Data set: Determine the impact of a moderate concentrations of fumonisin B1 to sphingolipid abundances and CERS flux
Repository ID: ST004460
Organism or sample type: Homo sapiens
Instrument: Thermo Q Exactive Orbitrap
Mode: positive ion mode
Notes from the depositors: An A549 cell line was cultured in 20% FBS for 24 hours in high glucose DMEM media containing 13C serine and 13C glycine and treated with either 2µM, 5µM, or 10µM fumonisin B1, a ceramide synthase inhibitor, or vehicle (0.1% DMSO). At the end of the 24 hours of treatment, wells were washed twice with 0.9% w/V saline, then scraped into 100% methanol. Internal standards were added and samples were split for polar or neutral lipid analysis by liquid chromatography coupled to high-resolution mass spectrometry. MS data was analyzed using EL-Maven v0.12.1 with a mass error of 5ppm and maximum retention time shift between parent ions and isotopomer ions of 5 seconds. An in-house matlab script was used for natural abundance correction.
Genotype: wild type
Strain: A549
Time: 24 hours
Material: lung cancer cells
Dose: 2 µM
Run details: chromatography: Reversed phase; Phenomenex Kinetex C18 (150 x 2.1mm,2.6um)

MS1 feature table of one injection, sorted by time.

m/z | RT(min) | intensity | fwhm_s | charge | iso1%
532.440 | 12.45 | 9.6e5 | 5 | 1 | 38
1626.243 | 12.45 | 9.4e5 | 6 | - | -
1509.166 | 12.45 | 5.9e5 | 7 | 1 | 80
1519.187 | 12.45 | 4.3e5 | 5 | - | -
1573.197 | 12.45 | 4.2e5 | 3 | - | -
848.391 | 12.45 | 3.5e5 | 3 | - | -
938.664 | 12.45 | 3.0e5 | 9 | - | -
1600.226 | 12.46 | 1.6e6 | 4 | 1 | 69
613.556 | 12.46 | 1.1e6 | 6 | 1 | 48
1548.194 | 12.46 | 1.0e6 | 6 | - | -
321.174 | 12.46 | 3.8e5 | 4 | - | -
1516.124 | 12.46 | 1.7e6 | 5 | 1 | 84
816.668 | 12.46 | 5.7e5 | 9 | 1 | 72
551.551 | 12.46 | 3.6e5 | 4 | - | -
1194.417 | 12.46 | 2.8e5 | 3 | - | -
1525.137 | 12.47 | 1.1e6 | 7 | 1 | 87
1514.112 | 12.47 | 8.0e5 | 5 | 1 | 109
1598.209 | 12.47 | 7.7e5 | 6 | 1 | 98
815.664 | 12.47 | 6.5e5 | 9 | - | -
589.567 | 12.48 | 1.7e6 | 5 | 1 | 43
1566.185 | 12.48 | 1.3e6 | 4 | 1 | 89
1549.198 | 12.48 | 1.0e6 | 6 | - | -
1627.247 | 12.48 | 9.1e5 | 6 | 1 | 58
828.577 | 12.48 | 4.7e5 | 6 | - | -
894.782 | 12.48 | 4.1e5 | 5 | - | -
751.526 | 12.48 | 3.2e5 | 7 | - | -
1556.161 | 12.49 | 1.3e6 | 5 | 1 | 85
637.556 | 12.49 | 5.4e5 | 12 | - | -
1544.150 | 12.49 | 5.2e5 | 5 | 1 | 75
1532.160 | 12.49 | 5.2e5 | 5 | - | -
846.670 | 12.49 | 5.2e5 | 5 | - | -
784.527 | 12.49 | 3.5e5 | 8 | - | -
1608.234 | 12.49 | 3.1e5 | 4 | 1 | 108
892.341 | 12.49 | 2.2e5 | 3 | - | -
827.636 | 12.50 | 1.6e6 | 15 | 1 | 40
1599.283 | 12.50 | 4.7e5 | 5 | 1 | 128
371.316 | 12.50 | 4.3e5 | 317 | - | -
892.602 | 12.50 | 4.0e5 | 7 | - | -
782.285 | 12.50 | 3.0e5 | 24 | - | -
1582.174 | 12.50 | 2.7e5 | 12 | - | -
1584.188 | 12.51 | 6.2e5 | 6 | 1 | 65
893.779 | 12.51 | 5.5e5 | 5 | - | -
1504.168 | 12.51 | 3.6e5 | 3 | 1 | 116
800.109 | 12.51 | 3.5e5 | 6 | - | -
988.730 | 12.51 | 3.2e5 | 5 | - | -
612.182 | 12.51 | 3.2e5 | 3 | - | -
1547.174 | 12.51 | 3.1e5 | 6 | - | -
827.576 | 12.52 | 1.2e6 | 9 | - | -
655.566 | 12.52 | 1.1e6 | 5 | 1 | 41
848.614 | 12.53 | 3.8e5 | 12 | - | -
877.652 | 12.53 | 3.1e5 | 7 | - | -
1543.146 | 12.53 | 3.0e5 | 2 | - | -
536.166 | 12.53 | 2.8e5 | 10 | - | -
719.542 | 12.53 | 2.0e5 | 5 | - | -
1561.193 | 12.53 | 1.2e6 | 8 | 1 | 77
1277.356 | 12.53 | 1.1e6 | 10 | 1 | 115
812.603 | 12.53 | 1.1e6 | 4 | - | -
1521.156 | 12.53 | 4.0e5 | 8 | 1 | 99
736.577 | 12.53 | 3.6e5 | 8 | - | -
808.622 | 12.53 | 3.2e5 | 13 | - | -
738.543 | 12.53 | 3.0e5 | 10 | - | -
1583.180 | 12.53 | 2.7e5 | 4 | - | -
1602.241 | 12.54 | 1.5e6 | 6 | 1 | 113
761.654 | 12.54 | 1.2e6 | 6 | 1 | 69
802.349 | 12.54 | 1.0e6 | 4 | 1 | 41
1276.355 | 12.54 | 8.3e5 | 8 | - | -
639.572 | 12.54 | 4.2e5 | 3 | - | -
819.375 | 12.54 | 4.1e5 | 4 | - | -
752.640 | 12.54 | 3.8e5 | 6 | - | -
818.567 | 12.54 | 3.5e5 | 6 | 1 | 63
1588.217 | 12.54 | 3.3e5 | 7 | - | -
1653.263 | 12.54 | 2.4e5 | 5 | - | -
766.575 | 12.55 | 1.8e6 | 12 | 1 | 48
844.620 | 12.55 | 5.4e5 | 6 | 1 | 33
794.568 | 12.56 | 1.8e6 | 9 | 1 | 43
781.595 | 12.56 | 1.1e6 | 5 | 1 | 57
589.481 | 12.56 | 6.4e5 | 8 | 1 | 50
1629.260 | 12.56 | 4.0e5 | 9 | - | -
766.693 | 12.56 | 3.5e5 | 15 | - | -
370.355 | 12.56 | 2.7e5 | 23 | - | -
744.657 | 12.56 | 2.6e5 | 4 | - | -
925.797 | 12.57 | 6.7e5 | 11 | - | -
853.592 | 12.57 | 3.8e5 | 8 | - | -
820.587 | 12.57 | 2.8e5 | 3 | - | -
832.584 | 12.57 | 2.5e5 | 13 | - | -
722.511 | 12.57 | 1.9e5 | 9 | - | -
313.274 | 12.58 | 4.0e5 | 8 | - | -
643.566 | 12.58 | 3.1e5 | 5 | - | -
990.784 | 12.58 | 1.7e5 | 5 | - | -
721.559 | 12.58 | 1.7e5 | 6 | - | -
766.766 | 12.58 | 1.5e5 | 4 | - | -
928.745 | 12.59 | 7.2e5 | 12 | 1 | 37
1280.352 | 12.59 | 5.3e5 | 10 | 1 | 57
973.806 | 12.59 | 5.0e5 | 25 | - | -
790.535 | 12.59 | 3.1e5 | 11 | 1 | 61
831.665 | 12.59 | 3.0e5 | 7 | 1 | 72
847.641 | 12.59 | 2.8e5 | 6 | - | -
767.696 | 12.59 | 2.5e5 | 10 | - | -
338.342 | 12.59 | 2.1e5 | 94 | - | -
756.553 | 12.59 | 2.1e5 | 13 | - | -
